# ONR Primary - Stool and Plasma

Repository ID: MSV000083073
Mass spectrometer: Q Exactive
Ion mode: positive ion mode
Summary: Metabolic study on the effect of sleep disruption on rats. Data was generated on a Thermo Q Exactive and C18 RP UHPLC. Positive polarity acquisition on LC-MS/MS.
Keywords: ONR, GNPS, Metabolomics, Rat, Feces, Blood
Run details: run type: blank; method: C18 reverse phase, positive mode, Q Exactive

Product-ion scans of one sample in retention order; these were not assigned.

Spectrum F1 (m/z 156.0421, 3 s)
#ProductMz | Abund
55.9256 | 2.0
70.9358 | 1.9
72.9378 | 68.3
73.9382 | 4.2
74.0970 | 15.6
74.9383 | 4.2
90.9482 | 16.2
92.9483 | 3.0
101.0573 | 2.3
108.9585 | 5.7
113.9639 | 85.4
114.9665 | 4.8
115.9641 | 7.2
130.0627 | 13.4
131.9744 | 56.4
132.9580 | 2.7
132.9767 | 4.1
133.9740 | 3.1
156.0421 | 100.0

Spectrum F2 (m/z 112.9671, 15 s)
#ProductMz | Abund
56.9656 | 10.8
70.9804 | 4.4
71.9409 | 100.0
72.9378 | 9.1
77.0090 | 1.6
84.0117 | 2.2
88.9908 | 9.9
89.9513 | 14.2
90.9482 | 4.0
100.0248 | 1.5
102.0223 | 20.3
103.0250 | 1.1
106.0045 | 1.0
107.0012 | 38.2
107.9616 | 2.6
111.0292 | 1.1
112.9670 | 7.2

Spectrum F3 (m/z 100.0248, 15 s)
#ProductMz | Abund
55.9462 | 1.5
56.9656 | 60.4
57.0343 | 0.8
58.9541 | 4.8
58.9616 | 1.2
58.9986 | 18.3
59.9994 | 1.3
69.0342 | 1.0
71.9409 | 1.0
71.9526 | 3.6
74.9760 | 0.8
77.0090 | 21.7
78.0098 | 1.5
82.0143 | 13.8
83.0075 | 0.9
83.0148 | 0.9
89.0083 | 0.8
95.0194 | 6.3
100.0247 | 100.0

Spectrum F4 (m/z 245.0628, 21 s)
#ProductMz | Abund
56.9655 | 9.9
70.0659 | 11.2
73.0291 | 5.0
85.0292 | 4.1
98.9752 | 5.4
113.0207 | 3.9
113.0346 | 7.1
119.0194 | 8.1
126.9613 | 4.0
128.9859 | 6.6
143.0189 | 4.4
146.9963 | 7.6
155.0186 | 7.9
161.0297 | 8.7
165.0056 | 6.5
172.9521 | 8.3
172.9761 | 6.5
173.0287 | 7.6
185.0303 | 9.4
188.2005 | 3.9
190.9868 | 9.3
203.0540 | 10.0
208.1098 | 4.8
213.0378 | 5.0
223.0667 | 4.5
226.1185 | 6.3
245.0642 | 100.0

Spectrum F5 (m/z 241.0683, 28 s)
#ProductMz | Abund
84.0814 | 7.7
104.9777 | 7.5
191.1590 | 8.1
223.0591 | 16.9
241.0683 | 100.0

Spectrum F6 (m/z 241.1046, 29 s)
#ProductMz | Abund
91.9391 | 3.9
223.0583 | 7.0
241.1040 | 100.0

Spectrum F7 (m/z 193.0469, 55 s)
#ProductMz | Abund
119.0862 | 12.7
133.0646 | 26.0
135.0440 | 100.0
147.0806 | 22.4
193.0470 | 32.4

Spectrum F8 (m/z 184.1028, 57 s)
#ProductMz | Abund
84.9603 | 43.4
129.8363 | 24.4
137.0957 | 27.9
184.1023 | 100.0

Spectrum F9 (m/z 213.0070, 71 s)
#ProductMz | Abund
56.9654 | 4.7
57.0578 | 4.1
81.0335 | 5.5
88.0763 | 8.3
110.9061 | 4.7
127.9898 | 4.7
141.0538 | 5.8
167.0341 | 10.0
167.1056 | 4.7
175.0842 | 5.3
194.9967 | 6.8
195.0653 | 5.5
213.0069 | 100.0

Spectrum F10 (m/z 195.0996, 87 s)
#ProductMz | Abund
56.9657 | 12.8
56.9685 | 5.1
58.0659 | 29.1
113.9642 | 10.4
116.9681 | 11.6
135.0441 | 100.0
136.0475 | 11.8
149.0959 | 8.1
161.0339 | 7.2
177.0542 | 9.0
187.0276 | 7.7
195.1001 | 21.8

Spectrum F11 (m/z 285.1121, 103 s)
#ProductMz | Abund
73.0574 | 4.3
91.0764 | 4.1
98.9075 | 4.7
161.0601 | 23.8
221.0595 | 15.2
225.0908 | 54.7
253.0858 | 100.0
254.0903 | 13.5
267.1570 | 5.7
285.1109 | 61.7

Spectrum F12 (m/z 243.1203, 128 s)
#ProductMz | Abund
68.0365 | 5.9
133.0503 | 8.0
141.8192 | 8.6
154.8935 | 6.8
201.0442 | 12.0
219.0535 | 6.6
230.0524 | 6.8
243.1209 | 100.0

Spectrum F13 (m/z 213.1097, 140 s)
#ProductMz | Abund
70.9206 | 3.9
131.0018 | 12.3
149.0118 | 5.9
167.0704 | 22.8
167.0844 | 8.5
171.0814 | 5.4
185.0960 | 10.0
195.0805 | 6.7
213.1096 | 100.0

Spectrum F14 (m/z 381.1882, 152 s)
#ProductMz | Abund
64.9437 | 3.6
202.0599 | 100.0
302.2350 | 5.6
381.1886 | 42.6

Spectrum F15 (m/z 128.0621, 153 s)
#ProductMz | Abund
53.0396 | 25.9
55.0549 | 37.0
56.9655 | 69.3
57.0343 | 62.6
69.9349 | 32.2
71.0498 | 58.7
81.0341 | 53.2
81.0703 | 45.4
85.0288 | 32.7
85.0656 | 39.7
100.0248 | 47.9
105.0036 | 47.0
106.0174 | 30.1
109.0291 | 71.2
109.0652 | 60.7
109.1018 | 44.2
118.0358 | 34.5
123.9659 | 33.8
128.0621 | 100.0

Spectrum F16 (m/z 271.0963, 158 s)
#ProductMz | Abund
55.0187 | 4.5
91.0547 | 11.2
95.0495 | 3.0
107.0493 | 3.4
119.0494 | 17.0
121.0648 | 6.2
137.0599 | 7.8
141.0697 | 6.1
149.0597 | 5.8
150.0668 | 2.9
153.0699 | 17.6
155.0854 | 14.8
165.0698 | 55.8
166.0726 | 4.0
168.0571 | 3.4
169.0636 | 2.5
181.0646 | 10.8
182.0730 | 5.5
183.0804 | 61.8
184.0842 | 3.1
193.0639 | 20.3
194.0709 | 2.5
196.0514 | 4.5
197.0586 | 2.7
200.0835 | 3.3
207.0440 | 5.7
210.0673 | 3.4
211.0752 | 64.0
212.0818 | 8.6
221.0596 | 20.9
225.0912 | 6.1
228.0779 | 5.8
239.0702 | 11.3
242.0934 | 8.2
243.1022 | 6.3
271.0950 | 100.0

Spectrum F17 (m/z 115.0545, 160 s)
#ProductMz | Abund
55.9352 | 28.5
56.9656 | 15.2
57.9355 | 1.9
69.0342 | 7.5
69.0706 | 3.1
72.0814 | 2.6
72.9378 | 89.5
73.9382 | 10.7
74.9382 | 17.0
74.9763 | 1.2
85.0289 | 1.4
87.0445 | 2.9
88.9692 | 1.7
90.9482 | 41.4
91.9487 | 4.0
92.9486 | 7.1
96.0894 | 1.8
97.0651 | 1.9
107.9507 | 1.5
108.9586 | 11.0
110.9593 | 2.4
115.0545 | 100.0

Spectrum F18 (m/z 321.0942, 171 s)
#ProductMz | Abund
246.0497 | 10.0
258.0105 | 6.0
261.1497 | 5.6
261.1846 | 30.6
321.0939 | 100.0

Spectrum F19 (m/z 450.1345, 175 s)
#ProductMz | Abund
68.9151 | 4.7
68.9673 | 4.5
71.9481 | 5.4
77.0222 | 4.7
85.0291 | 4.7
104.0201 | 4.8
107.0494 | 100.0
108.0528 | 50.9
109.0554 | 19.0
135.0417 | 24.5
136.0449 | 7.3
153.0182 | 12.9
163.0395 | 16.2
179.0316 | 92.6
180.0351 | 54.7
181.0360 | 32.8
185.0420 | 15.1
186.0449 | 11.2
187.0465 | 9.3
208.8802 | 7.1
269.9928 | 5.9
289.0705 | 47.0
405.1432 | 9.5
450.1342 | 36.7

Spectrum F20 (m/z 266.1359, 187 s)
#ProductMz | Abund
56.9655 | 2.4
61.9946 | 1.8
74.9712 | 1.8
81.0701 | 2.1
95.0492 | 2.2
133.0128 | 2.2
149.0959 | 2.4
167.0899 | 3.9
176.9007 | 2.4
225.0890 | 3.0
234.0921 | 3.0
243.1002 | 2.7
248.1248 | 5.9
249.1107 | 3.1
264.1221 | 2.7
266.1360 | 100.0

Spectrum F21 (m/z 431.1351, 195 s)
#ProductMz | Abund
123.0444 | 4.9
124.0473 | 1.7
145.0260 | 5.2
146.0297 | 1.9
185.0423 | 5.3
186.0453 | 2.4
187.0056 | 1.6
187.0466 | 1.9
225.0203 | 4.1
243.0309 | 4.7
245.0695 | 1.3
260.0475 | 1.1
261.0419 | 100.0
262.0447 | 5.1
263.0791 | 1.9
269.0434 | 1.2
279.0522 | 8.6
284.0577 | 3.5
308.0804 | 1.1
389.1938 | 3.5
412.1159 | 4.9
413.1251 | 12.9
414.1273 | 1.1
431.1301 | 23.1

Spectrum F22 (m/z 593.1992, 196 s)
#ProductMz | Abund
60.0277 | 4.0
125.9666 | 4.8
140.1793 | 5.5
172.0505 | 5.7
175.0367 | 94.7
179.8031 | 6.6
209.8170 | 5.5
223.0116 | 5.3
243.0631 | 8.5
328.3371 | 5.2
593.1989 | 100.0

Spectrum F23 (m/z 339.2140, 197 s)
#ProductMz | Abund
69.9268 | 0.8
82.1127 | 0.9
97.0288 | 1.9
103.0536 | 0.9
105.9142 | 0.8
115.0531 | 0.9
121.0649 | 0.8
128.1049 | 0.8
131.0498 | 2.0
137.0594 | 6.8
138.0630 | 0.8
145.0285 | 2.4
149.0594 | 2.6
161.0600 | 5.1
162.0672 | 5.3
165.0546 | 4.2
175.0749 | 1.2
177.0546 | 18.3
215.0703 | 3.9
219.0789 | 1.2
229.1217 | 1.0
233.0963 | 0.9
247.0744 | 1.6
247.1332 | 0.9
261.0907 | 2.8
277.0858 | 1.1
279.1009 | 2.9
289.0853 | 1.7
307.0963 | 15.1
308.0994 | 2.4
311.1275 | 2.0
321.1118 | 3.6
321.1656 | 1.1
321.2039 | 1.7
322.1120 | 1.0
339.2137 | 100.0

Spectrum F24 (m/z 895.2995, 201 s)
#ProductMz | Abund
64.9303 | 2.6
150.8177 | 3.9
185.0423 | 8.2
210.9498 | 3.5
274.0995 | 3.4
309.0734 | 9.9
351.0681 | 9.9
411.1865 | 3.9
447.1625 | 93.8
448.1632 | 10.9
471.1260 | 100.0
472.1316 | 11.1

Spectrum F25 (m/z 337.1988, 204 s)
#ProductMz | Abund
107.0856 | 2.0
133.1002 | 1.9
147.0440 | 3.2
159.1169 | 2.2
175.1117 | 2.9
257.2252 | 1.6
273.1474 | 2.5
303.9074 | 1.6
319.1893 | 5.1
337.1980 | 100.0

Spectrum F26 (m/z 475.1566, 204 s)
#ProductMz | Abund
59.8920 | 3.5
72.0713 | 3.2
107.0496 | 18.1
135.0419 | 4.4
179.0318 | 15.9
231.1510 | 4.3
284.7621 | 4.4
293.1691 | 4.0
379.1020 | 9.1
389.9828 | 4.1
419.9538 | 3.8
431.2030 | 3.7
444.9741 | 4.2
475.1603 | 100.0

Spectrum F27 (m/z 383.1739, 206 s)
#ProductMz | Abund
199.0634 | 1.3
211.0634 | 5.5
217.0743 | 1.3
229.0746 | 100.0
230.0786 | 3.9
247.0852 | 55.0
248.0883 | 3.3
252.0910 | 6.5
270.1002 | 1.4
365.1947 | 1.7

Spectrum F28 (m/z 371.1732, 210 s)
#ProductMz | Abund
67.0551 | 2.8
81.0708 | 2.4
95.0860 | 2.9
131.1477 | 2.6
192.0014 | 2.3
211.0639 | 5.4
229.0746 | 100.0
247.0855 | 52.1
248.0861 | 3.1
252.0917 | 5.4
264.8038 | 2.5
371.1732 | 17.6

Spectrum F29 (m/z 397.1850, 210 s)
#ProductMz | Abund
83.0499 | 8.0
95.1292 | 7.9
102.0844 | 8.5
137.0596 | 87.9
151.0747 | 22.5
161.0599 | 12.6
175.0743 | 8.9
191.0702 | 9.3
199.0761 | 14.8
200.0825 | 9.8
213.0915 | 23.0
215.1069 | 12.4
229.0739 | 11.1
243.0999 | 16.1
245.0443 | 13.4
245.9110 | 10.6
255.1022 | 10.6
273.1120 | 100.0
281.1412 | 9.3
349.1441 | 13.0
351.1236 | 12.9
354.1463 | 28.9
379.1646 | 9.2

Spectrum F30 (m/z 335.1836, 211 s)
#ProductMz | Abund
81.0703 | 2.3
83.0498 | 1.5
95.0496 | 1.6
95.0859 | 2.0
107.0857 | 2.5
109.0654 | 1.8
109.1014 | 1.6
119.0857 | 1.8
121.1024 | 1.7
135.0803 | 1.7
159.1170 | 2.3
167.1062 | 1.7
235.0933 | 1.7
251.1255 | 2.0
271.1334 | 1.7
271.1699 | 2.0
289.1772 | 2.5
317.1371 | 2.6
317.1752 | 4.7
335.1829 | 100.0

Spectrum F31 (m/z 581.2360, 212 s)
#ProductMz | Abund
91.0590 | 3.1
111.0418 | 8.3
151.9103 | 4.0
159.0416 | 70.0
159.9440 | 3.5
175.0371 | 6.6
205.0470 | 22.8
369.1306 | 3.7
384.1536 | 11.5
471.0609 | 4.2
473.7406 | 3.9
581.2355 | 100.0

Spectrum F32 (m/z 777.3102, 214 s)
#ProductMz | Abund
50.9009 | 3.6
159.0415 | 100.0
163.8634 | 4.3
175.0365 | 55.8
195.0283 | 5.4
204.0757 | 6.8
397.1632 | 13.3
613.4379 | 5.5
695.2141 | 5.2
777.3192 | 6.3

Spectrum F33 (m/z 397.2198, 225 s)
#ProductMz | Abund
92.9101 | 2.3
103.9245 | 2.3
243.0919 | 3.3
275.1823 | 2.6
397.2222 | 100.0

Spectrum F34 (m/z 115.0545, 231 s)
#ProductMz | Abund
55.0551 | 1.8
55.9352 | 22.0
56.9655 | 13.7
67.0011 | 1.7
69.0341 | 1.8
69.0705 | 5.2
69.0742 | 1.6
71.0297 | 5.5
72.0816 | 3.7
72.9378 | 100.0
73.9384 | 10.3
74.0970 | 2.1
74.9383 | 22.0
87.0444 | 3.5
89.0391 | 2.2
90.9482 | 42.1
91.9484 | 4.9
92.9485 | 8.5
97.0656 | 2.6
106.0024 | 2.2
108.9586 | 13.5
115.0544 | 77.9

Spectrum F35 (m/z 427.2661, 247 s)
#ProductMz | Abund
131.0184 | 0.7
262.8051 | 0.9
387.1746 | 1.1
427.2661 | 100.0

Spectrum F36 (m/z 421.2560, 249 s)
#ProductMz | Abund
79.0277 | 1.7
85.0659 | 1.6
137.0602 | 3.4
139.8680 | 1.7
248.1662 | 6.5
337.1631 | 1.7
381.1294 | 14.1
421.2596 | 100.0

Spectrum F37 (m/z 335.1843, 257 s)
#ProductMz | Abund
69.0704 | 4.0
81.0703 | 4.9
93.0701 | 4.6
95.0858 | 8.4
105.0703 | 4.8
107.0857 | 7.4
109.1013 | 6.6
119.0859 | 4.6
121.1012 | 9.1
133.1008 | 5.0
135.1168 | 4.7
137.0960 | 4.7
145.1008 | 7.6
147.1164 | 8.2
149.0961 | 4.4
159.1166 | 9.2
160.1198 | 5.1
163.1114 | 6.2
167.1070 | 4.3
173.1327 | 5.0
175.1121 | 4.3
201.1626 | 5.3
229.1581 | 7.2
243.1741 | 6.0
270.1933 | 9.1
271.1681 | 10.0
271.2028 | 7.3
275.1634 | 4.0
288.2033 | 13.1
289.1781 | 9.9
289.2116 | 5.4
316.1958 | 4.0
316.2285 | 4.7
317.1734 | 11.3
317.2112 | 8.3
335.1822 | 100.0

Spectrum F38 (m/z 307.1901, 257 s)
#ProductMz | Abund
71.0862 | 8.0
79.0548 | 7.4
81.0705 | 9.4
93.0703 | 8.6
95.0861 | 13.0
99.0809 | 7.8
105.0701 | 12.1
107.0859 | 18.4
109.1016 | 8.3
119.0858 | 9.8
121.0650 | 9.9
121.1013 | 9.3
123.0804 | 8.3
131.0858 | 7.8
133.1012 | 7.8
145.1013 | 12.5
147.1167 | 9.6
149.0959 | 10.3
159.1165 | 19.1
161.0961 | 9.5
163.1117 | 7.9
169.1011 | 7.5
173.0960 | 7.9
191.1068 | 7.7
199.0414 | 7.1
215.1793 | 50.9
225.1637 | 20.3
243.1742 | 100.0
244.1776 | 15.8
261.1848 | 82.6
262.1882 | 7.8
271.1700 | 12.5
289.1797 | 93.3
289.2132 | 7.7
290.1821 | 8.3
307.1892 | 76.7

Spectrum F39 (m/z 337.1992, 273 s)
#ProductMz | Abund
67.0550 | 23.8
79.0546 | 17.4
81.0705 | 43.9
91.0553 | 13.7
93.0704 | 21.7
95.0860 | 25.1
101.0596 | 14.3
105.0700 | 18.8
107.0858 | 33.9
109.1012 | 35.6
119.0854 | 20.3
121.1017 | 19.4
123.1167 | 18.9
125.0233 | 26.1
133.1007 | 17.6
135.0797 | 20.8
137.0601 | 16.1
147.1180 | 20.0
157.1022 | 16.9
159.1162 | 21.1
160.1195 | 21.4
167.1061 | 24.5
174.1354 | 15.2
175.1119 | 17.0
185.0965 | 19.3
264.1808 | 15.1
272.2079 | 25.1
273.1845 | 35.0
277.0873 | 19.7
297.1860 | 17.1
301.1800 | 26.1
301.2146 | 25.0
305.0812 | 39.2
318.2140 | 24.6
319.1887 | 33.7
337.2032 | 100.0

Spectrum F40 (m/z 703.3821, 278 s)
#ProductMz | Abund
69.0749 | 2.9
83.9639 | 3.6
313.1778 | 5.3
353.1726 | 21.1
354.1768 | 4.4
355.1869 | 31.2
371.1825 | 52.1
372.1859 | 30.1
373.1979 | 100.0
374.1991 | 8.4
